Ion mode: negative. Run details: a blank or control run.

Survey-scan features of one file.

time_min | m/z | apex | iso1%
25.24 | 239.139 | 1.7e5 | -
25.24 | 205.007 | 1.6e5 | -
25.24 | 102.018 | 1.4e5 | -
25.24 | 327.232 | 1.3e5 | -
25.24 | 175.014 | 1.3e5 | -
25.24 | 317.053 | 1.2e5 | -
25.24 | 130.094 | 1.1e5 | -
25.24 | 289.010 | 9.5e4 | -
25.27 | 255.521 | 1.8e5 | -
25.27 | 266.042 | 1.6e5 | -
25.27 | 266.089 | 1.2e5 | -
25.27 | 112.050 | 1.2e5 | -
25.30 | 116.985 | 1.3e5 | -
25.34 | 125.013 | 1.0e5 | -
25.37 | 112.998 | 1.5e5 | -
25.37 | 238.046 | 1.3e5 | -
25.40 | 172.014 | 1.4e5 | -
25.40 | 260.042 | 1.3e5 | -
25.43 | 114.935 | 1.8e5 | -
25.43 | 278.042 | 1.7e5 | -
25.43 | 151.050 | 1.5e5 | -
25.43 | 193.512 | 1.5e5 | -
25.43 | 149.976 | 1.4e5 | -
25.43 | 119.033 | 1.3e5 | -
25.43 | 165.039 | 1.2e5 | -
25.43 | 132.937 | 9.3e4 | -
25.46 | 393.059 | 1.5e5 | -
25.46 | 156.065 | 1.4e5 | -
25.46 | 324.983 | 1.1e5 | -
25.46 | 133.064 | 9.7e4 | -
25.49 | 221.020 | 1.6e5 | -
25.49 | 149.059 | 1.4e5 | -
25.49 | 242.031 | 1.3e5 | -
25.53 | 255.225 | 1.6e5 | -
25.53 | 181.010 | 1.3e5 | -
25.53 | 149.983 | 1.3e5 | -
25.53 | 337.021 | 1.2e5 | -
25.53 | 172.141 | 1.0e5 | -
25.53 | 293.042 | 9.2e4 | -
25.60 | 311.042 | 1.3e5 | -
25.60 | 225.042 | 1.2e5 | -
25.60 | 199.036 | 1.1e5 | -
25.60 | 296.042 | 9.4e4 | -
25.63 | 193.070 | 1.8e5 | -
25.63 | 210.041 | 1.5e5 | -
25.63 | 215.020 | 1.1e5 | -
25.66 | 243.024 | 1.5e5 | -
25.66 | 139.013 | 1.3e5 | -
25.66 | 241.107 | 1.3e5 | -
25.66 | 210.050 | 1.1e5 | -
25.66 | 262.047 | 1.1e5 | -
25.69 | 255.026 | 1.5e5 | -
25.69 | 155.070 | 1.4e5 | -
25.69 | 150.042 | 1.3e5 | -
25.69 | 162.029 | 1.1e5 | -
25.72 | 268.010 | 1.3e5 | -
25.72 | 131.083 | 1.2e5 | -
25.72 | 153.091 | 1.1e5 | -
25.76 | 260.042 | 1.3e5 | -
25.76 | 112.002 | 1.2e5 | -
25.76 | 170.081 | 1.0e5 | -
25.79 | 216.015 | 1.5e5 | -
25.79 | 125.036 | 1.5e5 | -
25.79 | 297.027 | 1.3e5 | -
25.79 | 258.005 | 1.3e5 | -
25.79 | 278.042 | 1.2e5 | -
25.82 | 303.026 | 1.6e5 | -
25.82 | 142.022 | 1.5e5 | -
25.82 | 303.037 | 1.5e5 | -
25.82 | 157.932 | 1.3e5 | -
25.82 | 174.980 | 1.1e5 | -
25.85 | 271.118 | 1.6e5 | -
25.85 | 238.107 | 1.4e5 | -
25.85 | 192.030 | 1.3e5 | -
25.85 | 130.094 | 1.2e5 | -
25.85 | 149.509 | 1.2e5 | -
25.89 | 251.050 | 1.6e5 | -
25.89 | 201.112 | 1.4e5 | -
25.92 | 124.960 | 1.7e5 | -
25.92 | 99.044 | 1.4e5 | -
25.96 | 167.008 | 1.7e5 | -
25.96 | 199.133 | 1.5e5 | -
25.96 | 130.057 | 1.3e5 | -
25.96 | 137.023 | 1.2e5 | -
25.99 | 231.015 | 1.8e5 | -
25.99 | 139.050 | 1.7e5 | -
25.99 | 102.018 | 1.6e5 | -
25.99 | 296.032 | 1.3e5 | -
25.99 | 295.021 | 1.3e5 | -
25.99 | 160.507 | 1.3e5 | -
25.99 | 173.045 | 1.3e5 | -
26.02 | 142.003 | 1.8e5 | -
26.02 | 212.010 | 1.6e5 | -
26.05 | 142.014 | 1.4e5 | -
26.05 | 228.204 | 1.3e5 | -
26.05 | 193.025 | 1.2e5 | -
26.08 | 162.029 | 1.4e5 | -
26.08 | 210.025 | 1.4e5 | -
26.08 | 236.031 | 1.3e5 | -
26.08 | 174.980 | 1.3e5 | -
26.08 | 125.013 | 1.2e5 | -
26.12 | 327.232 | 1.6e5 | -
26.12 | 146.017 | 1.6e5 | -
26.12 | 170.117 | 1.5e5 | -
26.12 | 177.040 | 1.3e5 | -
26.12 | 235.009 | 1.2e5 | -
26.12 | 212.074 | 1.2e5 | -
26.12 | 141.054 | 1.1e5 | -
26.12 | 188.004 | 1.0e5 | -
26.18 | 175.014 | 1.2e5 | -
26.18 | 393.059 | 1.0e5 | -
26.18 | 293.042 | 9.8e4 | -
26.18 | 105.018 | 9.2e4 | -
26.22 | 364.032 | 1.7e5 | -
26.22 | 178.024 | 1.4e5 | -
26.22 | 242.031 | 1.3e5 | -
26.22 | 83.049 | 1.1e5 | -
26.22 | 83.012 | 1.1e5 | -
26.22 | 149.943 | 1.1e5 | -
26.22 | 204.018 | 1.0e5 | -
26.25 | 314.042 | 1.1e5 | -
26.25 | 71.012 | 1.1e5 | -
26.25 | 238.107 | 1.1e5 | -
26.25 | 125.023 | 9.4e4 | -
26.25 | 284.052 | 8.9e4 | -
26.29 | 161.017 | 1.6e5 | -
26.29 | 290.042 | 1.1e5 | -
26.29 | 262.047 | 1.0e5 | -
26.29 | 175.512 | 9.6e4 | -
26.32 | 228.999 | 1.4e5 | -
26.35 | 231.015 | 1.6e5 | -
26.35 | 238.046 | 1.3e5 | -
26.35 | 293.053 | 1.2e5 | -
26.35 | 330.290 | 1.2e5 | -
26.35 | 208.044 | 1.1e5 | -
26.35 | 331.031 | 1.1e5 | -
26.35 | 186.996 | 9.2e4 | -
26.39 | 149.009 | 1.2e5 | -
26.39 | 276.015 | 1.1e5 | -
26.39 | 291.026 | 9.5e4 | -
26.42 | 201.075 | 1.5e5 | -
26.42 | 169.909 | 1.4e5 | -
26.42 | 112.002 | 1.3e5 | -
26.42 | 117.074 | 1.3e5 | -
26.42 | 284.031 | 1.2e5 | -
26.42 | 217.107 | 9.3e4 | -
26.45 | 260.042 | 1.4e5 | -
26.45 | 189.023 | 1.3e5 | -
26.45 | 159.101 | 1.1e5 | -
26.45 | 205.007 | 1.1e5 | -
26.48 | 130.057 | 1.4e5 | -
26.48 | 99.044 | 1.2e5 | -
26.48 | 128.070 | 1.1e5 | -
26.51 | 118.040 | 1.6e5 | -
26.51 | 395.045 | 1.5e5 | -
26.51 | 193.070 | 1.4e5 | -
26.51 | 241.047 | 1.2e5 | -
26.51 | 303.037 | 1.2e5 | -
26.51 | 149.059 | 1.2e5 | -
26.55 | 159.001 | 1.7e5 | -
26.55 | 149.509 | 1.5e5 | -
26.55 | 206.046 | 1.5e5 | -
26.55 | 236.031 | 1.3e5 | -
26.55 | 337.021 | 1.3e5 | -
26.55 | 156.011 | 1.0e5 | -
26.55 | 112.022 | 9.8e4 | -
26.58 | 151.050 | 1.5e5 | -
26.58 | 206.029 | 1.3e5 | -
26.58 | 150.042 | 1.1e5 | -
26.58 | 138.029 | 9.7e4 | -
26.61 | 368.054 | 1.7e5 | -
26.61 | 139.013 | 1.2e5 | -
26.61 | 289.011 | 1.2e5 | -
26.61 | 199.036 | 1.1e5 | -
26.65 | 124.961 | 1.6e5 | -
26.65 | 123.001 | 1.4e5 | -
26.65 | 211.036 | 1.1e5 | -
26.65 | 167.008 | 1.0e5 | -
26.68 | 253.216 | 1.4e5 | -
26.68 | 275.031 | 1.4e5 | -
26.68 | 135.018 | 1.1e5 | -
26.71 | 174.016 | 1.5e5 | -
26.71 | 133.051 | 1.4e5 | -
26.75 | 270.026 | 1.7e5 | -
26.75 | 162.029 | 1.7e5 | -
26.75 | 237.016 | 1.6e5 | -
26.75 | 116.024 | 1.3e5 | -
26.75 | 237.090 | 1.2e5 | -
26.75 | 255.026 | 1.2e5 | -
26.75 | 79.955 | 1.2e5 | -
26.75 | 275.043 | 9.2e4 | -
26.75 | 212.031 | 8.5e4 | -
26.77 | 258.005 | 1.6e5 | -
26.84 | 256.036 | 1.6e5 | -
26.84 | 237.004 | 1.5e5 | -
26.84 | 99.044 | 1.5e5 | -
26.84 | 199.133 | 1.4e5 | -
26.84 | 311.042 | 1.4e5 | -
26.87 | 250.000 | 1.8e5 | -
26.87 | 173.993 | 1.4e5 | -
